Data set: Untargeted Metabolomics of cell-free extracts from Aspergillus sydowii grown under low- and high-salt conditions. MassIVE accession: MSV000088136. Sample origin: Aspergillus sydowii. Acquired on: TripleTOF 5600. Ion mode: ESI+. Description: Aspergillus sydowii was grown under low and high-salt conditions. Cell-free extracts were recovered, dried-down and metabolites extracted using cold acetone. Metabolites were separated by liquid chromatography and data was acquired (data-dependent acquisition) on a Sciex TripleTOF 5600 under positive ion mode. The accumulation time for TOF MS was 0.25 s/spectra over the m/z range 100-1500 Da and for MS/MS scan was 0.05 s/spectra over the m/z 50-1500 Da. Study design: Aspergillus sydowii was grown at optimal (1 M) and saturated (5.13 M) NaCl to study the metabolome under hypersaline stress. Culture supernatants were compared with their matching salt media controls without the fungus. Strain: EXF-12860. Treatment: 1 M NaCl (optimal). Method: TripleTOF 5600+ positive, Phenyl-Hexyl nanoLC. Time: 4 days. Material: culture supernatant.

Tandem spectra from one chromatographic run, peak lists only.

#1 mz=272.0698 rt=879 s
128.9596(4)
140.1065(100)
171.0124(3)
182.0401(3)
200.0464(3)
202.1081(4)
226.0293(10)
226.0897(3)
227.0414(40)
228.0400(14)
231.0295(31)
237.1545(3)
240.1262(3)
244.1195(3)
245.0683(3)
249.0463(5)
254.0849(11)
254.1007(4)
254.1814(3)
254.1969(5)
255.2544(3)
272.0677(27)

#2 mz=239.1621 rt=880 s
121.1052(2)
123.0011(4)
135.0779(1)
151.0329(2)
151.1077(3)
175.1073(2)
179.1069(2)
179.1397(2)
193.0015(1)
193.0411(11)
193.1348(6)
196.1414(2)
197.0759(3)
203.1323(1)
203.1778(2)
207.1381(1)
211.1514(1)
221.0838(5)
221.1108(3)
221.1544(8)
221.1871(5)
239.1593(100)

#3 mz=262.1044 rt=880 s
123.1191(10)
130.9780(7)
156.1068(11)
158.9791(5)
204.0107(6)
232.1033(13)
244.0951(61)
262.1014(100)

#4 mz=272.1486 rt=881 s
69.0698(1)
140.1073(100)
141.1041(3)
142.9790(2)
158.1231(3)
182.0236(2)
184.0479(2)
194.1560(2)
198.0262(2)
227.0353(18)
227.0509(5)
230.2202(5)
231.0029(2)
231.0399(4)
236.1671(2)
244.1461(1)
254.1735(4)
254.1891(4)
254.2132(2)
255.1509(4)
257.0463(2)
272.1485(35)

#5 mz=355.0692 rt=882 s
73.0480(4)
133.0979(2)
143.0937(3)
145.0518(3)
184.1316(3)
193.1418(3)
202.1090(6)
245.1532(3)
267.0016(32)
281.0493(3)
282.2083(3)
283.2068(4)
284.1827(2)
284.6897(4)
284.9954(3)
285.1817(3)
291.1198(2)
319.1624(2)
323.0912(3)
337.1892(2)
337.2419(2)
355.0687(100)

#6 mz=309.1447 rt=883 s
123.1152(5)
137.0956(5)
143.0930(5)
155.1075(6)
178.1288(4)
183.1127(100)
193.1631(4)
202.1070(14)
203.1022(7)
219.1399(7)
221.1516(22)
235.1444(8)
245.1498(5)
251.1527(4)
254.8678(4)
255.1810(5)
263.1988(6)
268.0347(6)
272.8761(5)
273.1833(20)
284.1829(5)
291.2014(73)

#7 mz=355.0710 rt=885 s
73.0466(4)
123.1162(3)
137.0575(3)
143.0941(4)
166.1586(2)
202.1050(9)
203.1098(2)
227.1437(4)
243.1497(2)
266.9987(36)
268.9789(4)
282.2087(2)
283.2067(6)
284.1888(3)
284.9933(3)
285.1847(2)
319.1609(2)
327.1706(3)
337.1000(3)
337.2478(2)
337.2733(2)
355.0715(100)

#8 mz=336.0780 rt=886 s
123.1177(5)
124.1120(3)
143.0975(2)
145.0487(2)
171.1333(2)
184.1286(3)
193.1340(4)
202.1099(14)
208.0697(4)
245.1634(4)
266.9982(100)
268.9759(14)
283.0307(96)
284.1907(4)
285.0208(5)
285.1790(2)
290.1833(2)
301.0439(24)
301.1523(5)
302.2030(4)
308.1805(2)
318.1789(4)

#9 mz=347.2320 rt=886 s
123.1142(25)
143.0942(45)
145.0472(21)
189.1383(15)
193.1406(26)
202.1073(100)
203.1139(17)
223.8216(37)
224.1566(19)
228.1414(17)
245.1528(27)
261.1556(14)
267.0040(48)
275.2001(34)
283.0289(37)
284.1863(17)
293.2103(45)
301.1719(19)
302.1882(32)
303.2009(16)
324.2226(21)
345.2408(21)

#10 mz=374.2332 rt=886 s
73.0484(3)
123.1161(5)
133.0995(6)
151.1097(6)
162.0768(4)
166.0904(5)
170.0619(4)
184.1295(5)
202.1080(17)
216.1263(5)
228.1222(4)
268.0007(15)
268.9978(14)
270.0017(16)
302.1820(11)
316.1894(100)
324.2092(5)
328.1596(7)
354.2318(9)
356.0724(10)
357.0646(5)
358.0692(72)

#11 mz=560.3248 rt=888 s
89.0603(2)
130.0654(43)
170.0543(5)
202.1190(2)
233.1724(7)
241.0374(8)
253.1050(3)
259.0392(5)
261.1582(27)
272.1894(3)
285.0622(2)
300.0992(3)
300.1163(3)
300.1736(100)
314.0795(6)
317.0883(4)
502.1645(2)
514.2056(2)
519.1794(7)
519.1983(20)
519.2205(12)
520.0319(2)

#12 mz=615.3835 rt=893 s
123.1233(1)
156.1404(1)
170.1528(1)
200.1651(3)
216.1197(17)
242.1414(2)
284.1877(1)
298.1925(1)
298.2110(1)
301.1676(1)
305.1246(1)
315.0670(1)
355.0273(2)
355.0462(2)
355.0689(2)
355.1351(2)
355.1694(1)
371.2298(3)
401.2597(14)
574.2590(1)
597.3536(2)
615.3784(100)

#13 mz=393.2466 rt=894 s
123.1160(29)
145.0463(21)
174.1090(22)
193.1390(37)
202.1082(83)
243.1542(20)
261.1571(80)
262.1711(29)
284.1818(17)
285.1795(17)
293.1869(30)
299.1142(22)
301.0864(18)
329.1368(23)
333.2205(17)
352.0616(26)
357.1609(19)
357.2413(17)
375.1312(27)
375.2111(100)
376.1730(25)
384.2264(24)

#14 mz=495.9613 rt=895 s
89.0610(84)
99.0438(32)
133.0868(95)
155.0643(10)
155.0779(10)
166.0770(15)
166.0927(11)
175.0927(29)
177.1136(46)
236.1270(38)
239.1544(33)
261.1659(13)
287.1571(42)
302.0739(19)
311.0817(15)
335.2325(30)
345.3616(15)
415.2335(28)
415.2665(17)
441.7958(100)
441.8248(36)
485.2908(24)

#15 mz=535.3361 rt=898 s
99.0439(16)
117.0555(17)
120.0781(7)
139.0756(23)
141.1281(6)
175.1433(7)
221.0824(11)
221.1535(19)
233.1651(14)
239.1185(9)
239.1646(19)
253.1466(11)
255.1262(7)
261.1591(100)
269.1372(7)
300.1144(10)
329.1592(20)
387.1953(13)
485.2778(9)
489.2175(8)
499.2357(6)
517.2134(9)

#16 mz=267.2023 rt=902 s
101.0630(15)
129.0728(23)
132.9824(11)
165.0952(14)
173.0797(13)
175.1083(15)
179.0656(11)
179.1103(10)
181.0661(24)
202.1053(11)
209.1261(9)
220.2065(42)
221.1478(18)
221.1677(13)
225.1042(24)
231.1326(17)
231.1817(13)
249.0849(10)
249.1330(100)
249.1616(24)
249.1860(59)
249.2074(13)

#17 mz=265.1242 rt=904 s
75.0267(16)
91.0564(13)
105.0345(29)
145.0666(20)
171.0833(15)
173.0043(12)
175.1111(78)
177.0910(19)
179.0504(29)
201.1185(13)
205.0626(56)
217.1387(97)
219.0797(14)
219.1553(100)
229.1109(12)
245.1736(29)
247.0451(19)
247.1149(67)
247.1367(15)
247.1643(65)
247.1909(38)
248.1209(17)

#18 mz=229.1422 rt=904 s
111.0417(16)
122.0839(34)
129.0565(43)
135.1213(9)
141.9642(100)
151.1157(9)
155.0774(47)
155.1064(29)
183.0022(10)
183.0948(52)
183.1502(77)
184.1346(83)
187.9850(47)
187.9972(63)
193.0870(32)
193.1242(11)
211.0399(33)
211.0911(33)
211.1382(33)

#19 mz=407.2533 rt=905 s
86.0634(3)
123.1150(2)
145.0512(1)
184.1310(3)
189.0859(67)
191.1028(4)
192.1050(1)
202.1030(5)
219.1754(100)
225.1753(2)
228.1245(3)
238.1616(2)
301.1404(3)
326.0727(2)
335.1176(3)
336.2343(2)
354.2564(4)
361.1557(4)
389.1524(5)
389.2443(5)
389.2888(7)
407.2507(41)

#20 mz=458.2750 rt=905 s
84.0790(1)
123.1145(3)
145.0497(1)
159.0611(1)
201.1134(1)
202.1038(10)
202.1288(1)
204.1162(1)
216.1246(15)
218.1340(1)
242.1318(2)
244.1556(12)
258.1699(12)
284.1820(2)
284.1953(1)
324.2093(1)
374.1878(1)
440.1632(1)
440.2437(1)
440.2858(1)
458.2732(100)

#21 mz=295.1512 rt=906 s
123.1150(3)
143.0903(4)
184.1350(2)
202.1115(13)
207.0338(3)
221.1331(4)
249.0958(6)
254.0850(4)
261.8367(1)
277.1091(8)
277.1245(1)
277.1789(12)
295.1519(100)

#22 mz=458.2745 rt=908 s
123.1153(3)
143.0926(1)
145.0447(1)
145.0531(1)
162.0787(1)
187.1037(1)
202.1062(30)
216.1224(7)
228.1229(2)
244.1544(12)
246.1342(1)
250.1557(1)
258.1730(2)
272.1172(1)
272.1695(1)
284.1801(3)
284.1974(1)
287.2058(2)
341.2538(1)
367.2692(1)
440.1946(1)
458.2756(100)

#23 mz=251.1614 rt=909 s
75.0277(6)
117.0687(3)
121.0276(6)
129.0749(3)
139.0379(21)
149.0234(6)
149.0948(3)
157.0985(4)
163.0686(2)
163.1117(2)
177.0567(4)
191.1058(5)
195.0958(3)
205.0241(3)
209.0834(11)
209.1292(4)
215.1076(5)
215.1354(4)
231.1177(2)
233.1351(79)
233.1890(3)
251.1583(100)

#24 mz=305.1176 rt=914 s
123.1189(71)
151.0747(59)
155.0494(66)
156.0567(88)
156.1024(26)
158.1169(36)
177.0851(87)
189.1277(66)
190.1249(29)
191.1071(100)
199.0676(52)
202.0996(35)
202.1120(43)
203.1044(50)
205.1217(51)
216.1253(36)
217.1566(55)
259.0752(28)
269.1906(69)
269.2219(29)
287.1996(90)
288.1299(24)

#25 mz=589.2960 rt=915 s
123.1187(3)
202.1072(5)
216.1246(12)
259.1515(1)
328.1569(1)
328.1755(8)
335.1463(3)
354.1927(2)
375.1790(75)
375.8446(1)
385.1325(1)
400.2207(4)
401.1857(3)
401.2057(1)
410.2516(1)
457.2470(2)
457.2613(1)
542.2899(3)
589.2989(100)

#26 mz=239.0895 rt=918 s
123.0061(6)
151.0359(6)
151.1057(3)
161.1305(6)
162.0665(3)
165.0137(5)
175.1145(4)
175.1506(4)
177.1308(6)
190.0641(6)
191.0339(4)
193.0450(24)
193.0815(11)
193.1608(9)
195.1385(5)
197.0747(18)
203.1401(12)
206.0556(4)
221.0799(100)
221.1240(6)
221.1538(32)
239.0871(92)

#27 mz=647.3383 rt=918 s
123.1163(3)
159.0646(1)
176.0853(1)
202.1064(3)
216.1227(21)
242.1380(2)
298.2013(3)
386.2208(5)
393.1869(4)
416.2271(2)
416.2412(1)
433.2190(35)
600.3405(3)
647.3375(100)

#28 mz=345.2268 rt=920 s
123.1154(26)
143.0934(11)
145.0505(11)
169.1044(11)
177.1618(17)
202.1073(19)
217.1932(17)
245.1511(11)
257.0779(19)
273.2448(22)
273.2597(14)
285.1049(14)
291.1983(100)
299.0807(17)
299.1313(18)
309.0731(19)
309.1903(12)
309.2144(32)
327.0865(21)
327.1360(20)
327.2077(23)
327.2251(23)

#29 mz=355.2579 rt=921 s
73.0480(2)
123.1142(1)
145.0427(1)
169.1993(1)
186.2223(2)
187.0911(1)
187.2300(1)
196.1267(1)
202.1094(3)
227.1475(1)
237.1665(1)
245.1479(1)
267.0012(11)
281.0499(3)
294.2367(2)
297.2139(1)
319.1925(1)
337.1636(1)
337.2284(2)
337.2478(2)
337.2556(1)
355.2613(100)

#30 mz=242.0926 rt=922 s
137.1385(1)
143.0711(3)
154.0629(2)
156.0793(3)
161.1326(9)
165.9033(2)
171.0945(6)
171.1112(2)
179.1425(12)
182.0584(8)
189.1239(3)
196.1278(3)
196.1642(2)
197.0674(3)
199.0876(9)
207.1395(11)
214.0958(4)
224.1326(6)
224.1668(3)
225.0686(5)
225.1488(100)
242.0941(70)

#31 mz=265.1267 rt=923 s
69.0722(10)
75.0277(8)
105.0340(27)
109.0989(10)
135.0654(10)
145.1000(21)
149.0195(10)
171.0826(12)
175.1113(38)
179.0522(15)
179.0591(8)
205.0665(64)
217.1414(99)
219.0071(20)
219.0958(11)
219.1551(100)
229.1570(9)
237.1633(10)
245.1729(35)
247.1173(54)
247.1447(8)
247.1837(37)

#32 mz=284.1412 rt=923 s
107.0835(2)
123.1191(3)
130.0609(2)
130.0691(2)
134.1039(3)
135.1237(2)
152.1064(41)
173.1017(3)
192.9241(3)
193.0811(9)
196.1395(3)
201.0933(4)
202.1104(6)
213.1087(1)
214.8795(3)
220.1804(8)
228.1106(3)
256.1463(14)
266.1299(1)
266.1472(5)
266.1863(18)
284.1406(100)

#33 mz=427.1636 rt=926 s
121.0955(10)
123.1160(20)
131.0878(5)
156.0681(50)
169.1055(100)
180.0747(6)
184.1299(6)
186.2187(6)
197.0962(57)
197.1070(90)
202.1015(30)
202.1159(19)
209.0971(20)
213.0500(41)
213.0665(27)
243.1471(21)
272.1092(30)
291.0100(16)
317.1626(8)
352.1193(9)
386.0481(54)
409.2477(28)

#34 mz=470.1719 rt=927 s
149.0912(4)
165.0883(3)
186.2346(2)
195.0879(4)
198.0796(1)
199.0717(2)
202.1089(1)
212.1198(3)
213.0557(12)
213.0683(6)
215.1263(29)
223.0854(6)
240.1064(100)
240.1316(2)
259.1608(2)
303.1875(10)
350.0759(6)
435.2307(2)
435.2549(13)
452.2250(2)
452.2970(2)
470.1680(85)

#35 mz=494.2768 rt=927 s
129.1006(1)
174.1641(1)
202.1125(1)
293.1340(6)
366.1860(4)
366.2064(1)
378.1846(33)
412.3318(1)
423.2374(100)
476.2291(1)
494.2713(18)

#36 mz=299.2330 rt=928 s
113.0577(2)
123.1113(2)
128.0614(5)
140.1452(3)
145.0494(5)
186.1462(11)
186.9964(11)
187.0070(6)
200.1633(100)
200.1890(5)
202.1052(8)
203.1050(3)
215.1402(2)
257.2465(4)
281.0345(4)
282.0501(7)
283.0495(71)

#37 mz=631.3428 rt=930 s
124.1102(8)
158.1161(22)
216.1226(13)
256.1508(22)
256.1907(21)
284.1826(10)
312.2159(15)
314.1967(40)
370.2155(11)
371.2301(88)
383.2070(9)
416.2259(10)
417.1865(13)
417.2284(12)
442.2419(100)
498.3106(71)
499.3227(9)
542.3290(15)
568.2988(7)
586.3267(9)
595.2491(7)
601.3376(10)

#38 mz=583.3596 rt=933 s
123.1158(2)
145.0529(1)
159.0681(1)
168.1454(1)
176.0893(1)
202.1073(1)
216.1231(14)
286.1657(1)
298.2003(2)
298.2149(1)
369.2386(36)
451.3162(2)
583.3616(100)

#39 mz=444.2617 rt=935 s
120.0590(4)
136.0568(2)
145.0497(2)
159.0613(2)
172.1007(2)
188.0943(4)
202.1091(9)
214.1375(2)
250.1525(2)
280.1656(2)
284.1679(2)
284.6890(2)
285.1806(5)
302.1641(5)
320.1327(24)
380.1456(2)
398.2247(2)
413.1974(2)
426.1757(2)
426.2509(3)
427.1642(3)
444.2566(100)

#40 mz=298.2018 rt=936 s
109.1021(2)
123.1159(3)
132.0716(2)
143.0932(3)
149.1263(2)
167.1417(25)
182.1605(2)
184.1290(4)
202.1051(5)
224.1274(2)
262.1573(2)
266.0169(9)
280.1316(3)
280.1693(4)
280.1883(8)
280.2237(7)
280.2603(2)
281.0471(3)
281.0717(3)
281.1656(2)
282.0533(100)
298.2001(91)

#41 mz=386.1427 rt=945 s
123.1177(2)
145.0909(2)
155.0307(5)
202.1066(5)
207.1002(7)
221.0752(2)
227.1336(2)
227.1765(6)
254.1031(4)
258.1696(2)
277.1339(3)
277.1525(3)
281.0614(2)
282.0505(2)
295.1578(2)
296.1016(3)
298.1437(2)
339.1438(42)
340.0989(2)
341.1101(4)
368.1834(2)
386.1433(100)

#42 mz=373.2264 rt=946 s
73.0484(5)
75.0460(1)
88.0784(3)
188.1268(2)
202.1103(2)
252.9635(1)
254.1733(2)
255.1782(3)
266.9973(8)
267.9996(8)
268.9977(44)
270.9724(3)
283.0470(4)
287.0098(2)
327.1117(1)
337.2587(8)
355.0554(1)
355.0894(1)
355.1904(2)
355.2603(4)
357.0685(100)
373.2250(17)

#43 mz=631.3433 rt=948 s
123.1158(2)
159.0735(1)
202.1088(11)
216.1208(18)
295.1665(1)
314.1992(2)
339.2122(2)
349.1237(3)
370.2209(7)
377.1920(1)
396.1277(1)
396.2372(1)
416.2243(10)
417.2235(18)
418.1772(1)
429.2325(7)
443.2473(2)
499.3078(1)
500.2455(1)
545.2304(1)
584.3322(4)
631.3395(100)

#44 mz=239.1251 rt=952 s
119.0889(8)
121.0989(30)
133.0654(32)
136.1146(17)
143.0836(9)
147.1138(13)
151.0303(25)
165.0109(19)
165.0281(5)
193.0452(38)
193.0940(100)
193.1538(41)
194.1197(15)
197.0759(39)
203.1415(26)
221.0808(5)
221.1064(22)
221.1206(5)
221.1424(44)
221.1587(58)
221.1930(11)
221.2077(22)

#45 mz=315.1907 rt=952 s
86.0992(60)
132.1022(100)
137.0941(7)
156.0989(37)
199.1125(21)
202.1097(26)
203.0958(7)
215.1022(12)
223.0673(14)
227.0392(9)
227.1741(11)
239.1711(11)
269.0983(12)
269.1835(26)
271.1098(10)
279.1458(8)
281.0631(18)
285.1902(16)
297.1424(27)
297.1608(24)
297.1836(27)
297.2223(19)

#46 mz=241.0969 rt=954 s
97.1021(1)
153.0887(2)
153.1264(2)
167.0559(1)
199.0818(1)
205.1557(1)
211.0897(18)
223.0838(12)
223.1696(2)
241.1002(100)

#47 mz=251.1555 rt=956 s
57.0754(2)
75.0278(4)
120.0804(3)
121.0268(3)
121.0844(3)
129.0678(4)
135.0855(3)
139.0411(15)
149.0240(8)
157.0998(3)
166.0848(6)
167.0898(12)
177.0488(2)
181.0914(2)
183.0780(3)
205.1119(7)
205.1464(9)
209.0805(4)
209.0975(2)
215.1297(8)
221.1537(2)
233.1329(100)

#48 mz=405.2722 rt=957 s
70.0666(4)
123.1179(3)
143.0980(5)
145.0532(5)
187.1074(72)
202.1060(8)
209.1149(3)
219.1767(100)
222.8749(3)
228.1227(3)
233.1621(3)
305.1594(3)
323.0070(8)
323.0323(4)
351.2343(4)
369.2477(9)
369.2769(3)
387.1236(8)
387.2029(8)
387.2541(5)
387.2921(10)
405.2723(61)

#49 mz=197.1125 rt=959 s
85.0703(10)
105.0345(45)
119.0495(24)
121.0985(12)
123.0045(88)
123.0765(16)
133.0992(11)
137.0964(14)
137.1324(13)
141.0922(15)
151.0348(62)
151.1011(17)
151.1475(17)
155.0627(27)
155.9719(54)
155.9866(11)
169.0467(14)
179.0654(100)
179.1073(44)
179.1377(12)
179.1433(24)
179.1568(11)

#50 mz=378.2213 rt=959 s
120.0580(3)
122.0533(33)
123.1158(5)
136.0665(2)
148.0634(1)
148.0765(2)
202.1043(4)
204.1321(4)
220.0866(1)
228.1270(1)
251.1667(3)
284.1799(3)
319.1779(3)
320.0582(3)
320.2058(4)
332.2420(1)
343.1306(5)
360.1637(4)
360.2435(9)
360.2532(2)
360.2637(5)
378.2235(100)

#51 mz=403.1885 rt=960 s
123.1175(3)
136.0595(3)
138.0488(4)
149.0975(3)
157.0092(3)
175.0152(6)
185.0826(7)
202.1070(12)
203.1039(3)
213.1472(8)
275.0696(30)
284.1791(3)
329.1229(16)
331.1370(24)
345.1905(3)
347.1235(100)
357.0832(8)
367.2033(3)
384.2655(3)
385.1819(13)
385.2576(8)
403.1850(41)

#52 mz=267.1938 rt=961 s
129.0723(10)
179.0548(15)
179.1040(11)
181.0643(15)
189.0726(8)
189.1250(6)
191.1059(7)
195.1213(6)
203.1742(6)
207.0622(7)
207.0795(11)
209.1095(9)
213.1648(10)
219.1362(13)
220.1644(7)
221.1542(28)
225.1065(13)
231.1300(14)
231.1795(16)
249.1319(100)
249.1866(38)
267.1964(54)

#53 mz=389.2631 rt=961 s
123.1143(26)
143.0936(25)
149.0487(30)
202.1022(41)
223.0660(63)
228.1227(20)
266.9976(18)
271.1889(21)
281.0577(51)
285.1837(22)
297.0988(32)
318.2270(21)
324.2198(26)
336.2390(71)
353.2286(19)
353.2452(31)
353.2693(24)
354.2549(22)
356.0686(57)
371.1831(22)
371.2594(100)
389.2573(44)

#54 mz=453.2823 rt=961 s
60.0561(2)
123.1139(2)
137.0537(2)
188.1000(4)
201.8687(4)
219.1737(80)
235.1183(100)
251.1588(3)
285.2392(6)
353.2448(5)
367.2018(1)
417.2820(1)
435.2417(1)
435.2617(2)

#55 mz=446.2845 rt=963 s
73.0468(3)
136.0626(10)
147.0624(5)
148.0662(4)
202.1100(4)
208.0242(3)
227.1462(4)
291.2186(3)
293.1830(3)
317.2217(12)
325.9833(7)
328.2094(3)
335.2380(34)
341.0177(23)
342.0179(57)
353.2433(5)
353.2622(4)
371.2524(3)
410.2683(28)
428.2791(31)
430.0924(13)
446.2813(100)

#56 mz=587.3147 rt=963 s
123.1191(3)
125.0880(1)
125.0971(1)
159.0728(1)
202.1079(3)
216.1237(33)
242.1464(1)
287.1006(1)
289.1197(2)
289.1326(1)
298.2061(1)
298.2197(1)
326.1908(11)
331.1521(1)
333.1478(3)
333.1843(1)
373.1982(36)
399.2172(5)
412.2462(1)
416.2361(2)
540.3115(6)
587.3141(100)

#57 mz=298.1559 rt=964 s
132.0989(3)
133.0668(3)
134.0673(2)
143.0698(3)
144.0797(12)
154.0614(4)
167.1023(2)
182.0580(12)
199.0852(4)
202.1030(3)
235.1314(2)
252.1900(9)
252.2056(3)
253.1374(6)
257.0500(5)
266.0179(6)
270.1539(2)
280.1743(3)
281.0493(4)
281.1287(5)
282.0509(45)
298.1546(100)

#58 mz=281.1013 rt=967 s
55.0203(5)
83.0489(8)
133.0629(9)
149.0236(10)
150.0237(13)
151.0289(11)
185.1335(6)
189.1657(6)
195.1118(38)
199.1359(7)
207.0836(11)
221.1533(9)
223.0729(6)
227.1364(6)
235.1390(32)
235.1738(13)
245.1543(10)
245.2276(5)
263.0886(8)
263.1436(79)
265.0142(10)
281.1023(100)

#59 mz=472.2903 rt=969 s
123.1178(3)
159.0653(2)
176.0934(1)
201.1118(1)
216.1231(35)
218.1416(1)
242.1386(2)
255.1705(1)
258.1700(42)
284.1848(1)
298.2012(1)
340.2461(1)
431.2825(2)
447.2460(1)
472.2899(100)

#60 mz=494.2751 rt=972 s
133.0849(15)
166.1589(25)
226.1833(26)
227.1860(12)
266.1779(17)
298.1841(20)
298.2034(100)
340.2462(91)
370.2224(17)
378.1773(32)
383.2902(13)
388.1904(15)
394.2080(11)
423.2325(42)
423.2594(21)
448.1649(19)
448.2033(21)
458.3517(26)
476.2293(34)
476.2756(28)
476.3056(15)
476.3207(16)

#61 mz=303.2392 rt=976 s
60.0576(100)
115.0391(8)
133.1034(13)
137.1336(18)
144.0859(9)
145.1038(18)
169.0971(20)
173.1360(15)
190.0503(16)
201.1753(11)
202.1190(38)
215.0667(11)
243.1461(23)
257.1347(71)
257.1705(6)
261.1110(6)
267.1913(22)
285.1395(29)
285.1565(6)
285.1836(51)
285.2113(19)
285.2238(51)

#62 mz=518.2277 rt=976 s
120.0812(8)
166.0914(4)
178.0876(5)
210.0616(2)
210.1229(7)
217.0922(2)
234.0998(6)
235.1113(12)
256.1307(11)
265.1308(10)
266.1719(9)
280.1446(10)
307.1512(3)
313.1350(5)
325.1540(100)
337.2445(3)
339.2573(7)
353.1494(7)
373.2085(6)
464.2585(8)
464.2827(29)
500.2123(3)

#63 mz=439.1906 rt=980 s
131.0708(83)
167.1056(59)
202.1060(67)
216.1294(48)
239.1261(94)
267.1129(48)
280.1498(49)
333.1910(70)
333.2418(84)
367.2997(69)
379.2084(68)
380.0071(74)
385.2929(66)
393.1690(64)
393.2084(100)
393.2264(53)
421.1670(53)
421.1882(51)
421.2159(71)
421.2346(48)
421.2876(80)
421.3206(60)
